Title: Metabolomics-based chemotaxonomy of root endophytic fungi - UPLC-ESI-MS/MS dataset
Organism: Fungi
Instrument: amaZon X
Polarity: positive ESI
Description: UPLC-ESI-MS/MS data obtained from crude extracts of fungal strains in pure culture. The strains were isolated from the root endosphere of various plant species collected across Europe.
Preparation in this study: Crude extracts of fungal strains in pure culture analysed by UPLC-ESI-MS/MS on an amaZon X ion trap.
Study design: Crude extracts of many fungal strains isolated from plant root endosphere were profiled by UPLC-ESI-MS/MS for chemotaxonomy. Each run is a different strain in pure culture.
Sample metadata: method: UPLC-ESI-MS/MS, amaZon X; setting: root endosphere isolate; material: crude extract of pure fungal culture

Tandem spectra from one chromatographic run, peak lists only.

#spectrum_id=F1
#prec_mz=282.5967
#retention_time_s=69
m/e	Height
109.1016	91
111.0357	117
135.1222	129
139.1079	106
149.1261	417
151.1185	92
165.1080	106
167.1209	73
177.1041	120
191.1538	129
192.1547	75
195.1845	105
221.1405	103
247.1835	1000
248.2429	74
263.1650	173
265.1763	962
266.1430	113

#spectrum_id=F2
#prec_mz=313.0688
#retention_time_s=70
m/e	Height
110.1272	213
110.9210	213
145.0219	433
161.1459	386
172.1471	220
191.0849	234
227.1573	291
231.0956	403
253.1596	270
257.0713	220
267.1650	1000
277.0919	302
279.0938	310
285.9169	327
293.2185	274
295.1702	497
296.1522	485
298.0531	230

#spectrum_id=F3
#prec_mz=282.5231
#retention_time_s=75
m/e	Height
109.0771	166
111.0948	106
115.1497	100
135.1572	241
149.0748	135
153.0876	95
163.1387	86
177.1211	130
195.1407	103
207.0901	95
239.0620	158
245.1940	261
247.2522	1000
248.2098	289
263.2197	227
264.0708	101
265.1831	805
266.3343	77

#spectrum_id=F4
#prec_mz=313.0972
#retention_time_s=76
m/e	Height
103.0317	468
109.0945	777
111.1083	865
121.1154	406
122.9117	717
167.0383	441
187.1819	489
195.0531	547
197.0318	409
199.0844	415
225.1469	726
237.0154	542
237.2933	600
239.1335	864
249.2079	456
257.0974	702
267.0933	988
295.0927	1000

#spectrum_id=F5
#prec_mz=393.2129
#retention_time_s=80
m/e	Height
148.9681	278
149.1668	188
199.0744	207
209.0416	172
251.1274	255
252.0441	279
267.1484	326
268.1163	1000
269.1686	601
283.1695	279
332.1734	165
335.1304	558
373.1844	297
374.0795	182
375.2599	181
376.1899	627
377.2819	253
380.1779	186

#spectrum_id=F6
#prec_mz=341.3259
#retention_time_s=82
m/e	Height
115.0844	195
135.1115	222
152.0805	206
161.1404	284
187.0598	298
215.1561	294
243.2406	192
265.1325	440
282.2612	501
283.0374	227
298.1634	238
305.3365	274
305.9850	250
309.0129	204
312.0707	280
321.2093	295
322.2286	1000
323.1875	325

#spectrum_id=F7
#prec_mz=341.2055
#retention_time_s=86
m/e	Height
157.0203	409
224.1083	322
255.0304	310
265.1637	770
282.1675	512
283.2416	502
285.1597	377
297.1909	1000
312.2124	461
313.1186	314
321.2270	795
322.0180	809
322.2086	380
323.0822	627
324.1069	550
325.1275	419
327.0846	477
327.3234	337

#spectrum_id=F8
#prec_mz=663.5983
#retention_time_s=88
m/e	Height
334.1122	73
407.0224	57
495.2531	285
496.2303	255
497.2479	74
551.2687	842
552.2266	271
553.6461	80
571.8340	68
600.9934	57
607.2767	1000
608.3069	274
608.5803	66
616.3209	55
625.8545	69
646.2194	56
647.1996	67
654.1807	78

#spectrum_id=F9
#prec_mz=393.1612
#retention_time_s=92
m/e	Height
148.9848	439
183.1588	145
199.0663	159
213.1042	153
251.0590	138
267.1053	367
268.1535	1000
269.0818	355
291.1794	134
335.2690	285
370.3742	139
372.1832	130
373.2356	139
374.0291	141
375.3358	159
375.9709	271
376.2946	226
386.9909	144

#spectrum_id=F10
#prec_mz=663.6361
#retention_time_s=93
m/e	Height
334.1088	80
495.1873	192
496.1313	115
496.3307	74
551.3063	791
552.2411	423
553.2847	174
569.3765	90
590.2056	75
605.1493	70
606.0570	95
607.3062	1000
608.2542	246
617.4772	87
633.2296	91
644.0549	82
646.1610	75
654.3149	102

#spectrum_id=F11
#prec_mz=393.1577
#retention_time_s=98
m/e	Height
133.0782	147
149.0228	527
195.0804	122
211.0706	136
267.0723	234
268.1538	1000
269.1116	415
278.9566	233
279.1440	118
322.1133	131
323.1315	137
335.3706	113
373.3004	160
374.1827	187
375.2710	381
376.0524	172
376.2405	179
377.2947	339

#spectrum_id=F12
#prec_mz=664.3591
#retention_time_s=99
m/e	Height
335.0298	59
338.0861	88
481.0218	89
495.2723	127
496.1685	55
551.2494	675
552.3135	288
561.2751	63
586.8118	59
607.3074	1000
607.6401	76
608.3058	289
608.5364	81
628.7857	62
640.8655	57
646.1324	108
652.7538	58
653.7413	83

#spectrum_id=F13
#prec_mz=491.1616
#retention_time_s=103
m/e	Height
181.9791	88
229.0929	1000
230.1160	98
262.9847	383
308.0220	88
334.1373	72
394.0201	81
441.8034	80
443.9719	86
447.0874	77
451.0121	117
452.0241	130
454.1310	72
472.0655	121
472.9865	171
473.1951	207
473.5163	92
474.0943	182

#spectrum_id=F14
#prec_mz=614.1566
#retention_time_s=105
m/e	Height
320.2092	557
334.0497	1000
334.9789	681
335.1547	417
336.1743	725
383.1155	454
524.8101	690
539.1796	436
554.8056	476
571.9907	458
573.2483	499
577.2124	451
580.3032	446
585.2319	470
595.0333	533
597.0031	489
600.8033	443
604.8031	472

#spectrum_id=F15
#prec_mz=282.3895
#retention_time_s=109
m/e	Height
109.0736	125
121.0992	180
123.1630	139
134.9440	105
142.1277	85
149.1754	86
177.1195	151
182.0410	133
195.1264	178
202.9173	87
223.0117	80
240.1402	110
245.1744	238
247.1802	1000
248.1429	133
263.2125	388
263.8970	83
265.2483	932

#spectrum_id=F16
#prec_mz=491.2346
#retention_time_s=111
m/e	Height
181.9142	127
229.1252	1000
230.1127	206
262.9739	561
275.9687	100
394.0761	69
418.9355	70
428.1685	71
443.9065	78
445.1185	90
446.5297	89
453.9955	86
455.0874	95
472.9981	272
473.1847	386
473.7440	81
474.2169	95
475.2122	153

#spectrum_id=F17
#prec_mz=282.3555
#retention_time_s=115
m/e	Height
111.0272	98
114.0913	64
121.0256	87
123.0641	77
135.1019	216
139.0505	65
149.1440	258
163.1649	167
165.1058	164
170.0874	62
177.0516	108
222.9449	86
233.1764	74
245.2217	102
247.1969	1000
248.2544	92
263.1606	221
265.2621	573

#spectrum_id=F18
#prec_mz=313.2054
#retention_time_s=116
m/e	Height
109.0284	390
149.0682	412
163.1310	439
176.9923	410
203.0840	352
227.1119	546
228.0217	522
239.2552	373
257.1407	602
267.1019	883
268.9281	322
279.0504	748
280.1785	360
284.0542	372
292.8041	354
293.2332	357
295.0923	1000
296.3140	538

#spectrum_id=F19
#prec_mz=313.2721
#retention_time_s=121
m/e	Height
109.0939	527
121.1621	282
147.0393	390
189.1155	324
204.9960	362
225.0564	292
227.1398	1000
229.1982	283
254.0938	708
257.0203	330
266.0187	313
267.0968	398
283.1419	308
283.8805	276
296.0262	283
296.3014	743
297.0876	268
305.0756	436

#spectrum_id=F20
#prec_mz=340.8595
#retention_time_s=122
m/e	Height
109.0572	548
175.0844	464
181.1155	396
199.0312	504
227.0682	401
259.1477	405
265.0551	566
279.1276	462
285.1688	504
291.0217	428
296.0305	390
311.0820	858
321.0540	511
321.2584	485
322.0323	1000
322.2874	500
323.7112	523
324.9384	434

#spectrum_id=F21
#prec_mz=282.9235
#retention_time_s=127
m/e	Height
107.1273	132
109.1260	97
121.0306	111
123.0593	98
133.0727	609
135.0304	158
139.0674	116
148.9618	115
177.0577	480
184.0466	105
195.1199	105
199.1348	116
247.2427	837
248.2216	322
262.7316	109
263.1914	364
265.2032	1000
266.2619	171

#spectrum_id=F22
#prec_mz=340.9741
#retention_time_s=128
m/e	Height
137.1583	408
193.1587	431
226.0535	364
226.8694	458
229.1151	358
247.0987	1000
265.0190	354
283.1787	515
285.1445	431
298.2377	588
304.2406	427
309.2402	612
311.1029	747
321.9815	847
322.2817	841
323.0546	596
324.0164	373
328.3029	538

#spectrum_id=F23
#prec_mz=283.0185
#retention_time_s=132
m/e	Height
107.0933	110
111.1460	153
133.1014	595
135.0921	142
142.0510	120
164.1361	99
177.0984	375
181.0600	95
189.1956	111
195.0505	146
209.2367	97
239.1052	244
247.2321	1000
248.2176	132
259.8333	91
263.2156	184
264.1637	249
265.2252	466

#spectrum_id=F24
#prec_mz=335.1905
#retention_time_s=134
m/e	Height
139.1103	544
221.1784	399
238.0253	429
251.1160	515
264.0587	388
278.0481	674
291.1415	329
292.0233	420
293.0386	1000
314.0342	393
315.1187	764
315.2849	495
316.0255	419
316.2430	838
317.0994	406
318.0910	347
329.1321	440
331.0311	453

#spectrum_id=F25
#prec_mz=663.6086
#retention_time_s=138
m/e	Height
334.0744	81
376.8974	99
440.9451	70
495.1213	144
495.3276	143
551.2533	695
551.4635	79
552.1744	308
572.4758	63
601.9764	87
603.0051	67
607.2867	1000
608.3129	246
615.7063	81
616.8682	90
617.6185	78
646.0877	83
653.6796	63

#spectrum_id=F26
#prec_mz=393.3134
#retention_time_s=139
m/e	Height
137.0449	231
171.0414	370
182.9684	182
199.0088	268
211.0524	213
238.1468	173
251.0245	227
267.0668	509
268.1207	1000
269.0934	421
283.2435	185
293.1112	228
334.8233	345
335.0864	328
375.1674	361
375.9675	172
376.1957	455
380.1251	255

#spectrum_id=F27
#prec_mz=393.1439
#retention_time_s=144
m/e	Height
149.0299	631
167.0762	88
224.0528	122
227.1695	88
251.1773	268
267.1279	224
268.1352	1000
268.2948	121
269.1298	384
278.8185	89
295.0218	95
331.9161	144
335.0299	207
352.0993	140
357.1638	123
373.1761	97
375.1367	102
376.3437	387

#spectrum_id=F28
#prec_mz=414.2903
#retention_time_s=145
m/e	Height
132.1192	436
175.1484	477
176.0687	1000
264.1723	383
299.0405	447
301.1586	275
303.9908	339
308.1118	804
310.0388	383
315.0535	336
335.3032	299
369.1610	489
378.2988	292
382.1482	293
391.7153	260
395.1061	260
396.2728	402
396.9823	495

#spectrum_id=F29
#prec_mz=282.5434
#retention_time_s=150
m/e	Height
109.1132	134
128.0315	113
133.0366	159
135.0621	163
137.0831	101
149.1927	238
163.1321	160
171.1261	109
177.0559	192
181.1388	156
199.1591	94
245.1861	123
247.2258	1000
248.1947	198
263.2080	251
264.2043	102
265.1952	805
266.2106	128

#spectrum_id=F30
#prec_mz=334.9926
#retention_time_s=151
m/e	Height
141.9627	261
187.0458	292
236.9790	194
238.0154	263
273.0843	322
287.1369	200
287.8344	275
290.8974	262
292.8660	213
315.0013	265
315.2349	254
316.0447	383
317.0627	1000
318.0123	256
318.9208	272
319.9282	243
332.2918	324
333.3413	475
